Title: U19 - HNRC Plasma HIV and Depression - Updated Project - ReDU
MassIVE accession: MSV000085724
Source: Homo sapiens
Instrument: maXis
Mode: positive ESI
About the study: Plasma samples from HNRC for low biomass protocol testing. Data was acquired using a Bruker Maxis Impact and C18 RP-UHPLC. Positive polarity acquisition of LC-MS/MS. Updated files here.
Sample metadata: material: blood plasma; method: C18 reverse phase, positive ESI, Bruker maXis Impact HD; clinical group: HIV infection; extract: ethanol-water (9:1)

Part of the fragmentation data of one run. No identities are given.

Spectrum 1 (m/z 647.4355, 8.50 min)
343.195 100
361.204 34
344.198 23
362.210 10
345.238 6
345.202 3
349.208 2
645.453 2
363.214 2
347.186 1
365.201 1
198.862 1
645.398 1
173.129 1

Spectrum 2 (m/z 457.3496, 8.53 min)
457.352 100
337.210 9
343.227 5
193.081 3
455.343 3
255.119 3

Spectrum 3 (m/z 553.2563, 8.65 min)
553.255 100
550.628 31
551.634 13
361.227 7
65.889 5
419.179 5

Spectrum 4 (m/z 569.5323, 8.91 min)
569.535 100
535.334 68
513.295 38
514.293 14
551.519 11
552.538 9
165.092 9
536.335 9
283.130 7
332.309 7
267.139 7
195.103 6
111.082 5
567.394 5
285.261 5
566.624 5

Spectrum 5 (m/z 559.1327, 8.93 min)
559.132 100
281.173 7
357.068 7
283.186 6
223.062 5
287.007 5
356.071 5
557.383 4
339.254 4
285.008 3
225.046 3
355.067 3
299.060 2
301.211 2
207.030 2
539.443 2
358.072 2
302.215 2

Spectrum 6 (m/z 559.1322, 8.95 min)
559.131 100
301.061 11
281.171 11
557.386 9
339.251 8
357.070 8
277.141 7
225.061 5
207.032 5
543.410 5
165.088 4

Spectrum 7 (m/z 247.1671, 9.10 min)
124.087 100
148.087 16
165.112 14
158.979 9
149.091 8
116.970 7
107.064 6
125.091 6
99.972 5

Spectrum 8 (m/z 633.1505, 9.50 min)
633.150 100
357.068 10
223.064 6
356.071 6
287.007 5
225.060 4
301.061 4
285.005 4
358.069 3
355.071 3
361.026 2
268.999 2
373.095 2
286.013 2
300.066 2
226.041 2
73.046 2
281.047 2

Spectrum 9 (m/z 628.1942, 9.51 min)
355.069 100
223.063 57
299.062 53
285.010 31
356.070 30
225.044 22
371.102 21
357.068 21
359.027 17
281.050 16
267.000 12
372.108 10
300.061 9
286.012 9
373.099 8
287.007 8
301.057 8
341.022 8

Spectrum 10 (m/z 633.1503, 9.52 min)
633.149 100
357.066 13
299.062 7
356.075 7
355.069 6
301.062 6
223.065 5
224.062 4
285.009 4
283.048 3
267.002 3
300.063 3
373.101 3
286.014 3
358.064 3
431.086 2
282.053 2
73.049 2

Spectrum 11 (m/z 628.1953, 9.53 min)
355.071 100
223.063 47
299.060 37
356.073 32
371.101 25
359.029 20
225.046 19
266.999 19
224.065 18
285.010 18
357.069 17
149.046 11
281.052 10
625.035 10
373.082 9
300.064 9
372.101 8
297.088 7

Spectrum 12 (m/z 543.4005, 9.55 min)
543.401 100
261.146 17
165.091 10
541.536 6
123.039 6
540.541 5
284.817 5
184.889 5
541.295 4

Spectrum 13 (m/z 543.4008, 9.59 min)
543.402 100
261.145 22
262.145 7
325.212 6
263.160 5
165.089 4

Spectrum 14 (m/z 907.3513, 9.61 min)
907.352 100
515.197 1
886.385 1
887.371 1
808.319 1

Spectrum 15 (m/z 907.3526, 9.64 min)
907.350 100
283.026 1
661.444 1
119.084 1
615.422 1
598.450 1

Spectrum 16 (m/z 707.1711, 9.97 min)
707.168 100
357.070 9
356.069 7
223.065 5
355.069 4
299.061 4
373.101 3
361.023 3
301.062 3
358.064 3
287.006 3
360.033 3
431.086 3
300.061 2
359.064 2
282.057 2
224.064 2
359.035 2

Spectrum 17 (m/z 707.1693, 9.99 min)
707.169 100
357.068 9
355.071 6
356.070 5
223.063 4
299.067 4
361.026 4
301.058 4
225.056 3
431.090 3
300.065 3
373.100 2
359.033 2
358.069 2
285.010 2
372.102 2
360.029 2
224.065 2

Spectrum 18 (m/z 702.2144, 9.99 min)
355.069 100
359.028 39
299.062 38
356.070 37
223.063 31
429.089 26
285.010 25
371.101 24
357.067 22
281.050 16
360.029 15
225.045 14
341.019 12
224.063 12
300.061 11
297.084 11
373.096 9
266.999 9

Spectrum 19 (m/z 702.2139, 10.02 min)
355.070 100
299.060 49
359.028 45
223.063 38
356.070 35
285.011 33
371.100 28
429.088 27
225.042 26
357.069 18
281.053 18
149.044 15
341.019 14
361.025 12
360.027 12
300.068 11
372.101 9
297.079 9

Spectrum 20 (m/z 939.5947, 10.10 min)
939.601 100
937.586 58
638.417 6
845.522 6
936.577 5
935.566 4
937.469 4

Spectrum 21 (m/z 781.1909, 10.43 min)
781.189 100
357.064 12
355.071 12
223.065 7
356.076 6
299.062 6
359.026 5
372.103 5
431.085 5
361.027 4
371.104 4
301.060 4
300.063 4
373.099 3
225.041 3
358.067 3
287.010 3
149.047 3

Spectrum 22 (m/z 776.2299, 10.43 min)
355.069 100
299.063 40
359.028 37
356.070 35
371.102 31
223.065 29
357.069 29
429.087 24
285.008 22
430.091 16
281.050 15
360.030 13
372.101 12
300.062 12
341.021 11
149.045 10
225.042 10
167.056 9

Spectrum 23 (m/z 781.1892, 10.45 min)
781.188 100
357.070 15
355.071 14
299.062 11
356.071 9
361.027 6
300.062 6
223.064 5
301.060 5
373.100 5
359.030 5
371.101 4
372.103 4
287.008 4
225.049 3
358.069 3
431.088 3
286.010 3

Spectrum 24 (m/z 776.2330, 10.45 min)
355.070 100
299.061 43
359.028 40
223.063 35
371.101 28
356.071 26
429.088 24
357.069 20
285.009 18
281.051 15
300.062 15
372.099 13
341.018 12
225.044 9
360.030 9
445.121 9
224.064 9
430.089 8

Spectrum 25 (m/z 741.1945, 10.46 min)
299.062 100
359.026 65
149.044 40
281.051 33
300.061 25
415.036 23
355.071 22
167.055 22
221.083 21
239.094 21
225.044 20
164.920 19
344.977 19
341.020 18
360.030 18
361.026 16
285.008 15
147.066 12

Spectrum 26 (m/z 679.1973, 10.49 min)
142.938 100
264.849 14
511.286 10
164.920 9
160.945 7
512.285 7
513.234 5
282.851 5
511.192 5

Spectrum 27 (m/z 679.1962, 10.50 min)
142.938 100
264.847 21
164.921 11
144.937 9
284.813 8
677.497 6
339.186 6
209.080 5
677.445 5

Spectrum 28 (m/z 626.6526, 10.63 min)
623.033 100
624.035 79
541.004 17
625.029 11
478.994 8
223.064 7
190.901 6
542.011 6
457.987 6
559.020 6
477.989 5
622.028 5
479.985 4
623.462 4
204.970 4
355.070 4
343.226 4
415.974 4

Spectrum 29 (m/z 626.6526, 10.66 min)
624.034 100
623.030 75
541.010 19
625.040 10
542.004 10
190.901 10
559.017 7
540.007 7
331.957 6
477.990 6
456.990 5
355.071 5
478.986 5
356.072 5
622.028 4
164.918 4
479.993 4
416.978 3

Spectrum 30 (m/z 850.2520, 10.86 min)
355.070 100
371.100 42
359.029 34
356.070 33
299.061 31
429.086 28
223.062 20
357.068 18
285.008 14
372.101 14
341.018 13
445.119 11
281.050 11
360.031 9
297.082 9
373.092 8
225.043 8
300.064 8

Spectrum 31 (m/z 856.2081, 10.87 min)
856.209 100
355.070 56
357.066 55
356.070 30
358.068 23
299.064 20
361.026 19
372.102 17
359.030 16
223.063 16
301.059 15
373.097 13
431.087 13
285.010 11
300.065 11
371.100 11
359.066 9
360.033 9

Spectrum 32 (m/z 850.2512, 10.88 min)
355.070 100
371.101 36
299.061 35
356.071 34
359.029 32
429.088 21
357.068 21
223.062 20
285.009 19
372.102 15
281.050 12
360.029 11
445.120 11
341.018 11
430.088 9
297.083 9
373.095 9
300.064 8

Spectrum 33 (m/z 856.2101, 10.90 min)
856.206 100
356.069 56
357.067 53
355.070 47
358.067 34
300.061 22
371.102 21
372.098 21
359.029 20
285.008 20
223.064 20
373.096 20
360.032 20
299.065 19
225.045 18
430.088 14
361.029 14
224.068 13

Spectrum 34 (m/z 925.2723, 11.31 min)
355.070 100
371.101 54
429.090 37
356.071 32
359.029 29
299.063 26
223.064 22
372.103 21
357.069 18
430.089 17
445.119 16
373.098 14
281.051 13
360.029 12
341.020 10
285.009 10
431.091 9
297.082 9

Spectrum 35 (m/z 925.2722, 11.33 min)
355.070 100
371.102 46
356.071 37
429.091 35
359.028 29
299.063 27
357.069 21
223.063 18
445.120 18
372.104 16
341.018 14
430.090 12
285.010 12
373.096 11
281.050 11
431.087 10
360.028 9
297.082 8

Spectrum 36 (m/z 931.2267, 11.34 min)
929.229 100
931.227 76
357.068 41
356.073 27
355.072 26
431.085 16
360.027 16
359.031 13
358.065 13
373.099 13
430.090 12
299.065 11
374.095 11
301.064 10
372.109 10
223.065 10
361.022 9
300.068 9

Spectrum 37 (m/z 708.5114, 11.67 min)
607.391 100
551.327 82
495.266 67
663.455 62
664.457 36
608.395 29
552.334 28
496.267 17
665.458 10
439.198 10
553.334 8
209.077 7
497.274 6
609.399 5
607.327 5
383.145 4
253.140 4
706.529 4

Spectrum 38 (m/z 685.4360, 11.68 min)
685.436 100
685.313 1

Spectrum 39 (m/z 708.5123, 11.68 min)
607.392 100
551.329 85
495.268 77
663.453 76
664.459 41
552.331 36
608.393 35
496.269 25
439.204 16
665.460 11
553.339 9
440.207 6
497.276 5
609.398 5
495.200 4
383.139 4
209.079 2
554.343 2

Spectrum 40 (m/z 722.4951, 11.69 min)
685.437 100
686.440 22
551.332 10
607.393 8
495.267 8
663.454 4
552.333 3
608.396 3
664.457 3
496.273 2

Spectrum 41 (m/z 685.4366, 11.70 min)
685.436 100

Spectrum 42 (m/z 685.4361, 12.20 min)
685.436 100
206.898 7
226.949 5
218.921 5
683.586 5
216.917 4
683.626 4
158.967 4
80.948 4
191.026 4
683.413 4

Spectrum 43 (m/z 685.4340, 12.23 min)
685.439 100
158.964 10
216.920 8
226.950 7
173.016 5
156.990 5
218.919 5
267.111 5
683.512 5
181.083 4

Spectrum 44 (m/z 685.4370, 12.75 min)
685.435 100
226.952 17
218.917 10
243.941 8
158.964 8
343.224 6
191.032 6
237.109 6
176.066 5
216.922 5
683.434 5
137.055 5

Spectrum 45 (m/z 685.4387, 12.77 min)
685.437 100
226.950 16
175.032 10
132.988 8
176.063 7
158.965 6
156.992 6
135.000 6
683.458 6
207.097 4

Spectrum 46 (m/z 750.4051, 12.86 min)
709.380 100
711.381 61
710.387 55
712.383 20
226.950 19
713.377 7
693.353 6
158.963 5
64.979 4
213.015 3

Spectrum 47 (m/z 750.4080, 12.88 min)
709.381 100
711.381 65
710.387 43
712.379 18
226.951 10
216.922 7
158.962 6
693.346 5
713.389 4
175.039 3
90.978 3
291.161 2
321.097 2
156.987 2

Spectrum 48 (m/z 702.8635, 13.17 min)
226.951 100
362.926 19
158.964 18
90.977 8
227.955 7
430.918 6
294.938 6
644.012 4

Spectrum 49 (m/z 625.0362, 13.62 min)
622.029 100
623.032 19
540.007 13
477.990 5
558.016 4
475.994 3
393.970 3
455.987 2
415.971 2
541.010 2
413.977 2
331.954 1
351.961 1

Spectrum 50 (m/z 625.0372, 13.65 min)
622.029 100
623.032 19
540.006 13
477.989 5
558.017 4
393.971 3
475.994 3
455.989 2
413.976 2
415.973 2
541.007 2
331.953 1
351.960 1

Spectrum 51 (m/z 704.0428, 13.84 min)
644.009 100
602.027 11
645.008 8
622.033 5
